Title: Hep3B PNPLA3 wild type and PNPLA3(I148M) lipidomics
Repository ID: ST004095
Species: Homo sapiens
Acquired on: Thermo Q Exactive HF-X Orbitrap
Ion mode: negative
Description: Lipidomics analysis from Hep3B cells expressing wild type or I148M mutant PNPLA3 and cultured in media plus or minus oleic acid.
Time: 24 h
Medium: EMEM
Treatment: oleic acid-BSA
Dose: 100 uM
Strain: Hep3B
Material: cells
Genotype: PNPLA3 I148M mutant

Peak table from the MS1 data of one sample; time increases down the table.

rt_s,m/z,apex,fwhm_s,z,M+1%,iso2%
1091,1391.8980,7.2e4,10,1,90,-
1091,684.4556,4.5e4,9,-,-,-
1093,762.6004,1.8e5,85,1,55,-
1095,816.6499,4.0e4,7,-,-,-
1098,1485.9021,6.1e4,8,1,94,34
1099,1445.9453,2.2e5,14,1,94,-
1100,776.6389,2.9e5,6,1,76,23
1100,1417.9146,1.9e5,8,1,85,-
1100,737.5804,9.0e4,134,-,-,-
1100,698.6237,4.6e4,7,-,-,-
1100,1467.9301,4.2e4,10,1,62,-
1101,697.4636,7.4e4,11,2,105,-
1103,696.6518,1.7e5,5,1,50,-
1103,764.6404,8.0e4,6,1,44,-
1105,706.6725,8.2e4,4,1,38,-
1105,713.5374,5.7e4,33,-,-,-
1105,1579.9054,4.0e4,8,1,112,55
1106,1443.9301,2.2e5,9,1,86,-
1106,1065.8104,1.3e5,5,1,60,24
1106,942.7180,9.0e4,21,1,61,23
1106,710.4714,8.4e4,7,2,95,-
1106,1511.9175,6.9e4,9,1,91,-
1106,1647.8910,4.0e4,7,1,56,-
1107,1471.9616,1.6e5,15,1,86,-
1107,887.7227,1.4e5,21,1,66,26
1107,860.5908,1.3e5,71,-,-,-
1108,1039.7948,3.4e5,7,1,73,24
1108,1383.9315,1.1e5,9,1,84,48
1108,842.6647,4.9e4,7,1,59,-
1108,1107.7830,4.1e4,5,-,-,-
1110,723.9810,4.1e4,9,2,64,-
1110,210.8837,4.0e4,8,-,-,-
1110,537.5251,2.3e5,114,-,-,-
1110,820.7399,6.7e4,5,1,55,-
1110,1013.7805,6.3e4,11,1,76,-
1111,1469.9458,1.3e5,9,1,106,-
1111,248.8895,6.0e4,40,-,-,-
1111,1537.9313,5.1e4,8,1,75,41
1111,248.9481,4.9e4,47,-,-,-
1114,723.4777,4.7e4,8,-,-,-
1115,748.6457,2.1e5,5,1,47,-
1115,1409.9493,2.1e5,8,1,74,42
1115,721.5867,4.9e4,13,-,-,-
1116,1345.9165,7.6e4,8,1,90,41
1117,848.6751,7.9e4,25,1,58,-
1117,874.6906,6.7e4,28,-,-,-
1119,890.6853,4.8e4,24,-,-,-
1119,722.6672,2.8e5,9,-,-,-
1119,1435.9676,1.3e5,7,1,94,40
1119,790.6551,1.2e5,8,1,59,-
1119,916.7023,1.1e5,27,1,62,22
1119,1393.9139,7.9e4,11,1,114,-
1119,875.6943,4.6e4,28,-,-,-
1120,1497.9736,7.8e4,15,1,61,-
1120,724.6736,4.4e4,8,-,-,-
1121,736.5848,1.2e5,130,-,-,-
1121,698.4707,8.5e4,10,2,100,-
1121,249.0318,5.4e4,20,-,-,-
1122,538.5286,9.5e4,117,1,33,-
1122,1011.8110,6.1e4,22,1,60,-
1123,1419.9301,3.2e5,9,1,79,-
1124,747.6160,1.9e5,137,-,-,-
1124,723.6698,1.3e5,9,-,-,-
1124,1487.9191,9.1e4,10,1,93,46
1124,1555.9053,5.8e4,12,1,101,53
1127,551.5408,2.0e5,86,-,-,-
1127,1513.9324,1.4e5,11,1,116,-
1127,1495.9614,6.1e4,9,1,92,-
1127,820.7400,4.6e4,10,1,78,-
1127,462.3226,4.4e4,27,-,-,-
1128,711.4788,1.6e5,8,2,69,-
1128,473.2824,9.7e4,28,-,-,-
1128,715.6130,9.1e4,108,-,-,-
1128,846.7556,8.9e4,4,1,63,-
1128,839.6186,7.7e4,54,1,61,-
1128,1581.9198,7.5e4,10,1,102,68
1128,1507.9139,4.8e4,8,1,82,-
1128,313.2383,4.8e4,89,-,-,-
1128,985.7955,4.4e4,25,-,-,-
1129,1473.9757,3.2e5,16,1,79,-
1129,834.7558,1.4e5,4,1,56,-
1129,229.9055,6.3e4,19,-,-,-
1129,248.8861,4.4e4,7,-,-,-
1129,1649.9067,4.3e4,10,1,95,-
1131,859.5890,2.0e5,133,-,-,-
1131,856.6794,5.2e4,5,-,-,-
1131,742.6318,5.1e4,96,-,-,-
1131,595.5675,5.0e4,62,1,42,-
1132,214.3845,5.3e4,8,-,-,-
1132,621.4752,4.4e4,31,-,-,-
1134,735.5816,2.2e5,137,-,-,-
1134,1539.9491,1.1e5,10,-,-,-
1134,724.4870,8.8e4,11,2,103,-
1134,861.5927,5.1e4,91,-,-,-
1134,1607.9345,6.1e4,10,1,97,-
1134,629.4429,4.9e4,67,-,-,-
1135,1471.9611,3.1e5,10,1,100,-
1135,1385.9479,1.2e5,9,1,60,38
1136,1540.9510,8.6e4,9,1,48,-
1136,738.5825,4.9e4,105,-,-,-
